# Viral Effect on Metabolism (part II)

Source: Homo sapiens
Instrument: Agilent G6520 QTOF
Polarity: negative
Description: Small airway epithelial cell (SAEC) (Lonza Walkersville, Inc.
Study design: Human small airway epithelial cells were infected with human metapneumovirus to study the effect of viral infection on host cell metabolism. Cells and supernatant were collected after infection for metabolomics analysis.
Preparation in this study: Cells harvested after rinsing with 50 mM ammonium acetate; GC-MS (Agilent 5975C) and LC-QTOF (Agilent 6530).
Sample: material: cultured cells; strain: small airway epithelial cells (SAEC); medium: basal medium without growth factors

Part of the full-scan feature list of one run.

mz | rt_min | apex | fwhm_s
214.915 | 19.21 | 1.1e3 | 37
202.054 | 19.23 | 2.2e3 | 52
274.053 | 19.23 | 1.3e3 | 117
235.112 | 19.23 | 1.3e3 | 19
490.305 | 19.23 | 1.2e3 | 29
207.200 | 19.23 | 1.2e3 | 97
389.268 | 19.23 | 1.2e3 | 24
334.145 | 19.24 | 1.1e3 | 59
448.269 | 19.26 | 2.3e3 | 185
271.081 | 19.26 | 1.9e3 | 29
180.997 | 19.26 | 1.4e3 | 17
367.023 | 19.28 | 1.8e3 | 10
431.273 | 19.28 | 1.2e3 | 4
462.285 | 19.29 | 1.2e3 | 36
253.217 | 19.31 | 1.3e3 | 32
275.021 | 19.31 | 1.1e3 | 9
293.177 | 19.33 | 1.2e3 | 72
195.034 | 19.34 | 1.4e3 | 24
438.948 | 19.36 | 1.7e3 | 11
227.200 | 19.36 | 1.4e3 | 11
404.230 | 19.36 | 1.2e3 | 8
138.940 | 19.38 | 2.2e3 | 78
96.970 | 19.38 | 1.6e3 | 10
241.011 | 19.38 | 1.4e3 | 12
191.020 | 19.39 | 1.7e3 | 14
446.268 | 19.39 | 1.1e3 | 18
195.037 | 19.41 | 1.4e3 | 19
138.980 | 19.43 | 1.4e3 | 13
430.248 | 19.43 | 1.2e3 | 64
583.353 | 19.44 | 1.7e3 | 8
406.249 | 19.44 | 1.4e3 | 57
415.277 | 19.46 | 1.2e3 | 19
395.549 | 19.49 | 1.3e3 | 7
225.073 | 19.53 | 1.3e3 | 7
605.997 | 19.53 | 1.2e3 | 189
792.101 | 19.54 | 2.0e3 | 16
538.329 | 19.54 | 1.2e3 | 120
334.145 | 19.54 | 1.1e3 | 12
463.997 | 19.56 | 1.9e3 | 11
396.862 | 19.58 | 1.3e3 | 16
